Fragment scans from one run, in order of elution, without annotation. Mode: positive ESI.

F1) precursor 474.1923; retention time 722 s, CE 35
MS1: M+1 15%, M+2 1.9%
mass      rel. int.
===================
157.889   667
439.652   1000

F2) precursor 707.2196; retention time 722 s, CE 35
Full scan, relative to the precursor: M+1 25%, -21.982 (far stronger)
mass      rel. int.
===================
365.198   1000
366.101   383

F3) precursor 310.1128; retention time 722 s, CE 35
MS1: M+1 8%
mass      rel. int.
===================
274.153   364
292.043   1000

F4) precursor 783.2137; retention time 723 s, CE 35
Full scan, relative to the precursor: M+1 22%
mass      rel. int.
===================
365.037   176
441.271   1000
565.489   508
618.547   585
636.283   587
764.539   481
765.751   168
766.351   334

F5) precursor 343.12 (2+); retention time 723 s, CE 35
mass      rel. int.
===================
162.886   77
180.753   76
324.979   1000

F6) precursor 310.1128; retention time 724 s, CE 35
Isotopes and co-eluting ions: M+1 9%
mass      rel. int.
===================
274.169   366
292.041   1000

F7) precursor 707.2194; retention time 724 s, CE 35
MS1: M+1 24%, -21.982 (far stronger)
mass      rel. int.
===================
365.177   1000
366.285   158

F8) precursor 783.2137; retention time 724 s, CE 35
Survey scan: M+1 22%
mass      rel. int.
===================
271.170   141
352.268   232
395.392   309
441.104   453
523.380   217
525.411   460
619.816   689
636.723   1000
637.609   339
654.346   420
747.262   800
764.536   194
765.464   290

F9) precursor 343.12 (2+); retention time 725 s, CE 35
mass      rel. int.
===================
162.954   188
181.068   64
288.698   50
306.865   45
324.453   310
325.084   1000

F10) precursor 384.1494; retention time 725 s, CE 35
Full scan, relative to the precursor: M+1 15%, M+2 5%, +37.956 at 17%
mass      rel. int.
===================
167.976   52
204.092   457
222.067   633
366.223   1000

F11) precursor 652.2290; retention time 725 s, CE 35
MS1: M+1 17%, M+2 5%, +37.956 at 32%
mass      rel. int.
===================
237.961   255
274.009   383
292.149   206
310.169   1000
396.191   109
431.030   61
532.044   149
541.098   60
541.773   91
544.173   91
597.754   127
616.307   118

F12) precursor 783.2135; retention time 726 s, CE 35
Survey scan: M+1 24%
mass      rel. int.
===================
279.079   250
319.116   81
323.138   112
405.269   169
439.771   203
441.086   1000
490.232   91
636.640   202
637.600   520
658.414   149
667.995   234
685.061   42
685.798   248
746.923   104
764.462   186
765.549   97

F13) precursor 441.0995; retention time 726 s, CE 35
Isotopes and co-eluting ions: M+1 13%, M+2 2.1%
mass      rel. int.
===================
324.845   160
343.005   1000
365.369   52
422.266   349
423.169   186

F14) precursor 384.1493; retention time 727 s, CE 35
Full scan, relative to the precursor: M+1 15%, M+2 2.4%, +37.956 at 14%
mass      rel. int.
===================
186.089   60
204.046   535
221.950   690
366.222   1000

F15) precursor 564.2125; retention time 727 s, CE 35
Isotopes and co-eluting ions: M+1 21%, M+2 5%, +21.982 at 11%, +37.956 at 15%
mass      rel. int.
===================
203.904   363
217.994   158
222.021   955
233.148   264
255.233   98
312.116   92
391.900   408
392.988   388
439.991   356
457.714   55
474.090   118
475.327   93
528.199   1000
546.257   92
555.377   239

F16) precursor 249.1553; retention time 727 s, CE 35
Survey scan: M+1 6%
mass      rel. int.
===================
117.963   1000

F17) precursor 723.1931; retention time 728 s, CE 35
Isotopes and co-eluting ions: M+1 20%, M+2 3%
mass      rel. int.
===================
381.095   1000

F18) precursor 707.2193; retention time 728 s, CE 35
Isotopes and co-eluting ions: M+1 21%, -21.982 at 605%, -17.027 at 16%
mass      rel. int.
===================
365.258   1000

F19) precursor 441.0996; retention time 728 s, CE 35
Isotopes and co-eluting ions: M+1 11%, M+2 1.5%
mass      rel. int.
===================
162.848   61
278.941   58
306.724   93
324.876   300
342.848   1000
365.243   138
381.059   50
422.318   587
423.327   132

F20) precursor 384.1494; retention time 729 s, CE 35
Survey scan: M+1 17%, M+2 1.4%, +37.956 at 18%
mass      rel. int.
===================
167.918   59
186.020   43
204.028   578
221.954   816
293.831   45
366.188   1000

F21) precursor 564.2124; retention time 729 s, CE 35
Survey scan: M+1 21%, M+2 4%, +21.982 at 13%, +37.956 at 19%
mass      rel. int.
===================
204.049   307
221.979   1000
392.966   66
428.137   66
442.848   118
444.432   41
450.501   112
466.051   98
485.269   49
501.491   45
504.670   54
509.989   51
518.173   52
528.057   383
545.929   118
554.545   107

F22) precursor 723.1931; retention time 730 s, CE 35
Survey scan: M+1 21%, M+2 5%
mass      rel. int.
===================
381.197   1000

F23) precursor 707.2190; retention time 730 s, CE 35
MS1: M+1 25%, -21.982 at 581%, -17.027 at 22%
mass      rel. int.
===================
365.172   1000

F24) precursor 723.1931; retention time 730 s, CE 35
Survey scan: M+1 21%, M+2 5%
mass      rel. int.
===================
365.302   44
381.180   1000
624.932   65
663.424   125
705.172   95

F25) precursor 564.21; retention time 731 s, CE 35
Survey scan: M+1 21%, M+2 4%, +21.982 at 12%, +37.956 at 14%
mass      rel. int.
===================
204.135   236
222.161   1000
254.980   167
263.157   52
313.334   59
342.205   74
342.843   229
383.891   65
384.979   74
401.392   52
428.209   140
447.984   76
465.898   172
510.026   58
515.141   110
528.367   460
545.302   116
546.067   73

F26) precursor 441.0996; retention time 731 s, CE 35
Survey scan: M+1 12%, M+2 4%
mass      rel. int.
===================
162.980   59
279.103   45
306.810   58
324.991   357
342.976   1000
365.171   155
380.704   56
383.092   78
395.272   57
422.236   946
423.306   559

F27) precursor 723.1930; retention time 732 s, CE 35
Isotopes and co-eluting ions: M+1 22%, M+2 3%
mass      rel. int.
===================
381.214   1000

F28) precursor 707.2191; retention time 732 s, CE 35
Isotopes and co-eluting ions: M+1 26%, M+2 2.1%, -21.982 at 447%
mass      rel. int.
===================
365.156   1000

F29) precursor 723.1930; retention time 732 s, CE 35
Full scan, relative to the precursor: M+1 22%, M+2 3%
mass      rel. int.
===================
381.205   1000

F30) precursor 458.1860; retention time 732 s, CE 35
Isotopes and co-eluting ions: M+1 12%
mass      rel. int.
===================
162.880   256
288.731   85
295.047   77
309.950   380
337.298   53
342.793   1000
397.206   237
399.222   68
420.154   84
439.375   165

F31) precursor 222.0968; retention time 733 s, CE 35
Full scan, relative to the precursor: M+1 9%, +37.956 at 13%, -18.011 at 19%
mass      rel. int.
===================
204.058   1000

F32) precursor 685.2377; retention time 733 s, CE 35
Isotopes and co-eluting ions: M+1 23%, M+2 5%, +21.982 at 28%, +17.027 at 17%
mass      rel. int.
===================
324.949   357
341.268   43
342.369   124
343.040   595
463.158   70
464.215   77
486.695   194
487.367   66
504.990   296
648.830   387
667.011   1000

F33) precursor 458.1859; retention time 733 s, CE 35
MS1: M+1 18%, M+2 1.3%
mass      rel. int.
===================
181.188   184
310.158   134
311.224   353
324.935   1000
329.215   67
337.117   136
342.777   639
347.184   579
385.694   190
397.109   117
398.240   95
422.259   51
424.133   62

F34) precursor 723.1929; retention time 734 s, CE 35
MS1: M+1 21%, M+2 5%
mass      rel. int.
===================
325.112   81
381.132   1000
422.032   43
663.342   87

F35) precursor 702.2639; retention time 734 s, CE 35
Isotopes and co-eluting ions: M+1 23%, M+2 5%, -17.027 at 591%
mass      rel. int.
===================
201.015   52
359.232   88
469.819   147
479.216   279
481.052   116
498.866   83
500.791   90
521.617   50
564.238   78
580.176   1000
622.233   73
622.847   204
642.190   63
653.562   69
656.098   113
667.009   115
682.013   43
685.040   139
690.480   129
694.054   82

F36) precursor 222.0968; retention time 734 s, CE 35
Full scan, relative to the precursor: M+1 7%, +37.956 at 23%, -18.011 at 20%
mass      rel. int.
===================
204.013   1000

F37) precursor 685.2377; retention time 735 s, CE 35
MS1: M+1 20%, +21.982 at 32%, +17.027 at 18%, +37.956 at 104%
mass      rel. int.
===================
306.043   55
324.737   321
343.115   903
450.954   46
463.141   159
464.049   225
486.789   262
504.830   448
612.840   47
630.737   42
648.874   404
664.570   60
666.296   218
667.045   1000

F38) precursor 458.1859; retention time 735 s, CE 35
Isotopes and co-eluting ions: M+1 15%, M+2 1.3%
mass      rel. int.
===================
130.161   65
162.965   55
310.281   185
324.378   79
324.996   467
342.672   1000
343.302   561
440.188   292

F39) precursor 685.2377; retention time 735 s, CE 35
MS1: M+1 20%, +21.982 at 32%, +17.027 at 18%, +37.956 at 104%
mass      rel. int.
===================
308.120   51
343.991   1000
453.756   243
464.063   95
465.323   734
468.243   91
505.037   76
563.869   160
577.696   72
587.899   56
648.883   139
649.573   53
668.509   81

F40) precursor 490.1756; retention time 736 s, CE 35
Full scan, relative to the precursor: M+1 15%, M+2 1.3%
mass      rel. int.
===================
147.926   395
162.840   281
288.792   53
306.769   70
324.831   1000
342.887   928

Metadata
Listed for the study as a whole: food metagenome, blank sample
Acquired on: LTQ-FT (Thermo Fisher Scientific)
This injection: food: Yogurt; organism: food metagenome
Data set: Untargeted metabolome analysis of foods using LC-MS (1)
